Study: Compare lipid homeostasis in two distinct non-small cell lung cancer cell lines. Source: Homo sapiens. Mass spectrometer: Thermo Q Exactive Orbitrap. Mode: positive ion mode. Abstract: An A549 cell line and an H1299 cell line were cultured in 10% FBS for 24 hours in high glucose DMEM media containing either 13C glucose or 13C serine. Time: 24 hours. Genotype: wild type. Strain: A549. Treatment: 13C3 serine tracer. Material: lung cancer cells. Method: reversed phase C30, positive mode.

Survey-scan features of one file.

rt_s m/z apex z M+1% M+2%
1332 577.448 2.0e5 - - -
1333 695.644 2.5e5 - - -
1333 1064.806 2.2e5 - - -
1333 479.320 1.9e5 - - -
1334 1015.792 2.5e5 - - -
1334 356.228 1.9e5 - - -
1335 999.870 2.8e5 - - -
1335 740.674 2.7e5 - - -
1335 1360.879 2.4e5 1 66 -
1335 773.730 1.8e5 - - -
1337 741.682 2.5e5 - - -
1337 1722.462 2.5e5 - - -
1337 1724.463 2.3e5 - - -
1338 1014.789 3.6e5 - - -
1338 768.707 3.2e5 1 74 39
1338 724.681 2.0e5 - - -
1338 441.297 1.8e5 - - -
1339 1230.168 6.2e5 1 94 46
1339 988.773 4.7e5 1 71 -
1339 766.692 4.0e5 1 48 -
1339 1090.821 3.0e5 - - -
1339 726.685 2.8e5 - - -
1339 963.763 2.6e5 1 73 -
1339 1298.205 2.2e5 - - -
1339 674.591 1.8e5 - - -
1340 794.722 4.5e5 1 47 -
1341 690.676 4.3e5 1 60 91
1341 991.786 3.4e5 - - -
1341 577.447 1.9e5 - - -
1341 919.880 1.8e5 - - -
1342 820.739 3.4e5 1 57 -
1342 401.324 2.4e5 - - -
1342 1309.209 1.9e5 - - -
1342 789.613 1.8e5 - - -
1342 792.707 3.7e5 1 67 -
1342 498.400 2.2e5 - - -
1342 1026.955 2.0e5 - - -
1342 797.687 2.0e5 - - -
1343 715.634 1.9e5 - - -
1343 1174.096 1.9e5 - - -
1343 643.605 1.8e5 - - -
1344 970.889 3.5e5 - - -
1344 944.771 2.7e5 - - -
1344 724.727 1.9e5 - - -
1345 970.787 3.4e5 - - -
1345 1057.968 2.5e5 - - -
1346 782.723 2.4e5 - - -
1346 1088.744 1.9e5 - - -
1347 934.926 2.1e5 - - -
1348 1010.960 8.3e5 1 57 -
1348 982.928 6.3e5 - - -
1348 976.975 4.5e5 1 76 -
1348 1024.975 2.5e5 - - -
1348 917.770 2.5e5 - - -
1348 1278.167 2.4e5 1 93 -
1348 722.527 2.2e5 - - -
1348 1797.482 2.1e5 1 89 -
1348 330.162 1.8e5 - - -
1349 995.913 4.1e5 - - -
1349 1136.840 3.5e5 1 72 -
1349 818.724 2.4e5 - - -
1350 922.785 9.3e5 1 60 -
1350 914.758 6.3e5 1 67 64
1350 942.785 5.2e5 1 63 -
1350 888.742 4.4e5 1 60 50
1351 920.771 6.8e5 1 75 -
1351 1138.846 3.9e5 1 83 -
1351 1008.955 2.5e5 - - -
1351 758.643 2.2e5 - - -
1351 1024.833 2.0e5 - - -
1351 425.214 1.9e5 - - -
1352 1112.824 5.5e5 1 66 -
1352 1110.824 5.0e5 1 86 -
1352 948.801 3.8e5 - - -
1352 996.804 3.6e5 - - -
1352 780.707 3.0e5 - - -
1353 940.773 4.8e5 - - -
1353 946.787 2.7e5 - - -
1353 806.723 2.7e5 - - -
1353 844.739 2.2e5 - - -
1353 809.741 2.1e5 - - -
1353 1175.098 1.9e5 - - -
1353 788.723 1.9e5 - - -
1353 452.243 1.9e5 - - -
1354 991.791 3.4e5 - - -
1354 467.262 3.2e5 - - -
1354 949.804 3.2e5 - - -
1354 739.600 2.6e5 - - -
1354 738.744 2.4e5 - - -
1354 1018.739 2.3e5 - - -
1354 732.546 2.1e5 - - -
1354 1000.875 1.9e5 - - -
1354 754.692 1.9e5 - - -
1354 847.655 1.9e5 - - -
1355 998.813 2.0e5 - - -
1356 990.790 4.4e5 - - -
1356 941.776 3.0e5 - - -
1356 390.068 2.1e5 - - -
1356 1012.728 2.0e5 - - -
1357 992.723 3.7e5 1 50 84
1357 1020.752 2.7e5 - - -
1357 664.511 1.9e5 - - -
1358 1230.168 8.5e5 1 93 44
1358 1022.761 2.7e5 - - -
1359 795.708 1.8e5 - - -
1360 808.737 3.8e5 - - -
1360 1063.826 2.9e5 - - -
1360 1065.830 2.1e5 - - -
1360 1309.208 2.0e5 1 91 -
1360 1871.500 1.8e5 - - -
1360 1014.915 2.6e5 - - -
1360 830.770 2.2e5 - - -
1360 577.949 2.0e5 - - -
1361 1066.827 3.2e5 - - -
1361 1000.873 1.9e5 - - -
1362 1070.851 6.5e5 1 49 -
1362 1064.827 3.7e5 - - -
1362 1092.847 2.2e5 - - -
1362 807.727 2.1e5 - - -
1362 905.698 1.8e5 - - -
1363 1036.807 6.0e5 1 46 46
1363 1062.823 4.0e5 - - -
1363 709.612 2.4e5 - - -
1363 967.795 2.3e5 - - -
1363 1073.855 2.1e5 - - -
1363 616.463 2.0e5 - - -
1363 402.357 2.0e5 - - -
1364 837.522 2.3e5 - - -
1364 1068.833 2.3e5 1 80 -
1364 519.405 2.1e5 - - -
1364 928.773 1.9e5 - - -
1365 1021.760 3.3e5 - - -
1365 760.720 2.2e5 - - -
1365 654.640 1.8e5 - - -
1366 966.788 3.0e5 - - -
1366 870.755 4.2e5 1 59 -
1366 1090.847 2.8e5 - - -
1366 1094.848 1.8e5 - - -
1367 998.816 3.2e5 1 67 -
1368 908.770 2.6e5 - - -
1369 956.800 1.9e5 - - -
1369 1141.859 1.8e5 - - -
1369 996.738 1.8e5 - - -
1370 972.802 3.4e5 1 62 -
1370 722.526 2.0e5 - - -
1370 404.352 2.0e5 - - -
1370 815.735 2.0e5 - - -
1370 1024.769 1.8e5 - - -
1370 789.613 1.8e5 - - -
1371 1278.165 2.4e5 - - -
1371 272.223 2.0e5 - - -
1372 739.599 3.0e5 - - -
1372 726.686 2.4e5 - - -
1373 896.770 6.7e5 - - -
1373 799.678 1.9e5 - - -
1374 995.743 1.8e5 - - -
1375 646.631 2.5e5 - - -
1376 946.733 2.8e5 - - -
1376 948.738 2.3e5 - - -
1376 1022.831 2.2e5 - - -
1377 992.801 7.5e5 - - -
1377 918.708 4.8e5 1 61 -
1377 1027.913 3.4e5 - - -
1377 871.758 3.0e5 - - -
1377 773.729 1.8e5 - - -
1378 892.692 4.1e5 - - -
1378 944.722 2.7e5 1 67 -
1378 447.347 2.1e5 - - -
1378 760.721 1.9e5 - - -
1378 616.463 1.8e5 - - -
1378 894.691 2.4e5 - - -
1380 920.709 4.0e5 - - -
1380 577.447 2.1e5 - - -
1381 850.778 2.9e5 - - -
1381 973.759 2.3e5 1 71 -
1382 987.887 3.0e5 - - -
1382 1000.830 3.0e5 1 52 -
1382 996.745 2.5e5 - - -
1382 461.193 2.0e5 - - -
1382 975.821 1.9e5 - - -
1382 1020.759 1.9e5 - - -
1382 982.817 1.9e5 - - -
1383 996.947 5.6e5 - - -
1383 959.949 3.2e5 1 55 -
1383 800.724 2.5e5 - - -
1383 1040.969 2.3e5 - - -
1383 830.771 2.0e5 - - -
1383 519.405 2.0e5 - - -
1384 979.915 8.9e5 1 72 24
1384 1140.860 3.7e5 1 59 -
1384 1116.853 1.9e5 - - -
1384 946.801 8.8e5 - - -
1384 976.834 8.0e5 1 63 -
1384 1024.975 5.2e5 1 73 -
1384 947.744 4.7e5 1 57 -
1384 498.400 2.5e5 - - -
1384 962.736 2.0e5 - - -
1384 797.688 1.9e5 - - -
1385 921.729 2.8e5 - - -
1385 694.496 2.7e5 - - -
1385 1138.854 2.4e5 - - -
1385 791.734 2.2e5 - - -
1385 674.505 2.1e5 - - -
1385 772.692 2.1e5 1 74 -
1385 946.724 2.0e5 - - -
1385 293.174 2.0e5 - - -
1386 632.634 3.1e5 - - -
1386 752.712 2.7e5 - - -
1386 851.622 2.0e5 - - -
1387 993.808 5.3e5 - - -
1387 947.805 4.5e5 - - -
1387 927.742 4.3e5 1 68 -
1387 1068.774 3.4e5 - - -
1387 634.641 2.8e5 - - -
1387 964.833 2.8e5 - - -
1387 1166.883 2.8e5 - - -
1387 962.818 2.7e5 - - -
1387 1066.773 2.3e5 - - -
1387 633.636 2.1e5 - - -
1387 479.320 2.1e5 - - -
1387 958.810 2.1e5 - - -
1387 941.855 1.9e5 - - -
1387 635.991 1.9e5 - - -
1387 847.655 1.9e5 - - -
1388 1042.756 4.3e5 1 61 33
1388 1139.857 2.3e5 - - -
1388 492.332 2.1e5 - - -
1388 740.662 1.9e5 - - -
1388 1246.162 1.8e5 - - -
1388 309.227 1.8e5 - - -
1389 936.802 3.8e5 1 78 -
1389 901.727 3.6e5 1 75 -
1389 606.468 1.9e5 - - -
1390 994.819 6.4e5 1 82 -
1390 1040.757 3.0e5 - - -
1390 910.786 3.0e5 1 67 -
1390 705.583 2.6e5 - - -
1390 626.590 6.1e5 - - -
1390 835.758 4.8e5 - - -
1390 860.770 4.1e5 1 51 -
1390 382.316 3.9e5 - - -
1390 837.773 3.7e5 - - -
1390 815.735 2.9e5 - - -
1390 1279.170 2.8e5 - - -
1390 760.721 2.7e5 - - -
1390 1098.879 2.7e5 - - -
1390 726.645 2.5e5 - - -
1390 786.744 2.4e5 - - -
1390 241.227 2.1e5 - - -
1390 635.488 2.0e5 - - -
1390 789.613 1.9e5 - - -
1391 1120.882 1.9e5 - - -
1392 809.742 4.8e5 - - -
1393 1090.853 7.0e5 - - -
1393 782.724 6.1e5 1 65 -
1393 1278.168 3.0e5 - - -
1393 734.696 2.5e5 - - -
1393 999.873 2.4e5 - - -
1393 673.529 2.1e5 - - -
1393 1020.759 1.8e5 - - -
1393 1057.967 1.8e5 - - -
1394 1000.832 1.8e5 - - -
1395 1092.859 8.4e5 1 53 47
1395 808.739 7.7e5 - - -
1395 810.753 5.7e5 1 44 -
1395 836.769 5.0e5 - - -
1395 739.600 2.8e5 - - -
1396 577.447 2.3e5 - - -
1396 1091.857 5.1e5 - - -
1396 695.643 2.2e5 - - -
1396 1142.870 1.9e5 - - -
1396 1119.885 1.8e5 - - -
1396 609.593 1.8e5 - - -
1397 834.755 6.9e5 - - -
1397 1096.866 3.0e5 1 69 -
1397 1026.955 1.9e5 - - -
1398 715.634 2.2e5 - - -
1398 732.546 2.0e5 - - -
1399 1116.865 1.8e5 - - -
1400 466.259 7.5e5 - - -
1400 982.819 2.6e5 - - -
1400 773.730 2.4e5 - - -
1400 788.723 2.0e5 - - -
1401 910.761 3.6e5 1 83 66
1401 959.813 2.0e5 - - -
1401 297.082 2.0e5 - - -
1401 953.835 7.1e5 - - -
1401 884.747 3.4e5 - - -
1401 390.068 2.0e5 - - -
1401 239.149 1.9e5 - - -
1401 694.496 1.8e5 - - -
1402 272.223 2.0e5 - - -
1402 724.729 1.8e5 - - -
1403 956.805 7.3e5 1 68 61
1403 999.870 2.7e5 - - -
1403 886.787 2.5e5 - - -
1404 872.770 9.2e5 1 60 -
1404 1021.833 6.2e5 - - -
1405 930.790 3.8e5 1 77 73
1405 651.667 2.0e5 - - -
1406 1025.782 2.0e5 - - -
1406 1313.194 1.9e5 - - -
1406 797.688 1.9e5 - - -
1406 1009.968 1.8e5 - - -
1406 402.357 1.8e5 - - -
1406 812.707 1.8e5 - - -
1407 936.802 2.8e5 - - -
1407 754.739 2.6e5 - - -
1407 977.836 5.4e5 - - -
1407 1050.864 2.5e5 - - -
1407 519.405 2.1e5 - - -
1407 709.613 1.8e5 - - -
1408 715.600 4.8e5 - - -
1408 857.830 4.7e5 1 53 -
1408 697.587 4.5e5 - - -
1408 853.726 3.7e5 1 87 -
1408 606.970 2.5e5 - - -
1408 241.227 1.8e5 - - -
1409 1004.863 3.0e5 - - -
1409 547.288 2.7e5 - - -
1409 964.833 2.6e5 - - -
1409 889.804 2.6e5 - - -
1409 795.708 2.3e5 - - -
1409 549.487 2.3e5 - - -
1409 447.347 2.1e5 - - -
1409 836.668 2.1e5 - - -
1409 554.348 2.0e5 - - -
1409 912.802 1.9e5 - - -
1410 978.848 9.4e5 1 86 32
1410 1072.866 6.7e5 1 89 74
1410 827.710 5.7e5 1 62 22
1410 808.637 3.4e5 - - -
1411 972.755 4.4e5 1 80 97
1411 938.817 3.6e5 - - -
1411 577.518 2.7e5 - - -
1411 843.684 2.4e5 - - -
1411 690.641 2.2e5 - - -
1411 483.272 2.1e5 - - -
1411 1007.866 1.9e5 - - -
1411 694.718 1.9e5 - - -
1411 444.280 1.8e5 - - -
1412 948.739 7.9e5 - - -
1412 950.741 2.9e5 - - -
1412 886.786 2.4e5 - - -
1412 356.228 2.1e5 - - -
1413 801.694 2.8e5 - - -
1414 727.714 5.4e5 - - -
1414 949.741 5.0e5 - - -
1414 1075.881 2.9e5 - - -
1414 802.700 2.5e5 - - -
1414 370.387 2.4e5 - - -
1414 741.577 2.3e5 - - -
1414 732.546 2.2e5 - - -
1414 1099.885 2.2e5 - - -
1414 777.719 2.1e5 - - -
1414 903.659 2.1e5 - - -
1414 1040.970 1.9e5 - - -
1415 386.196 1.8e5 - - -
1417 920.724 9.2e5 1 60 65
1417 902.655 2.5e5 - - -
1418 558.421 2.9e5 - - -
1418 716.636 1.8e5 - - -
1419 991.750 2.7e5 - - -
1419 1001.790 3.0e5 1 74 -
1419 531.408 2.1e5 - - -
1419 1013.866 1.8e5 1 83 -
1420 975.775 8.3e5 1 67 51
1421 1010.850 3.0e5 1 74 -
1421 992.753 2.6e5 1 70 -
1422 309.227 2.0e5 - - -
1423 904.654 2.4e5 - - -
1423 987.846 1.9e5 - - -
1424 889.806 3.7e5 - - -
1424 800.724 2.9e5 1 55 -
1424 995.824 2.3e5 - - -
1424 673.529 1.9e5 - - -
1425 949.759 6.0e5 1 68 53
1425 977.835 4.0e5 - - -
1425 498.400 2.5e5 - - -
1425 812.761 2.1e5 - - -
1425 965.733 2.1e5 - - -
1425 743.721 2.0e5 - - -
1425 1022.849 7.8e5 1 58 -
1425 880.656 5.0e5 1 43 -
1425 1532.389 2.3e5 1 85 -
1425 782.621 2.0e5 - - -
1425 439.231 1.8e5 - - -
1426 726.685 2.8e5 - - -
1426 992.863 1.9e5 - - -
1427 616.463 2.4e5 - - -
1428 890.816 8.1e5 1 60 -
1428 931.770 2.1e5 - - -
1428 797.687 2.0e5 - - -
1428 498.364 1.9e5 - - -
1429 964.833 3.0e5 - - -
1429 1118.885 2.8e5 1 90 109
1429 715.598 2.8e5 - - -
1429 1008.964 2.6e5 - - -
1429 734.696 2.4e5 - - -
1430 739.599 3.1e5 - - -
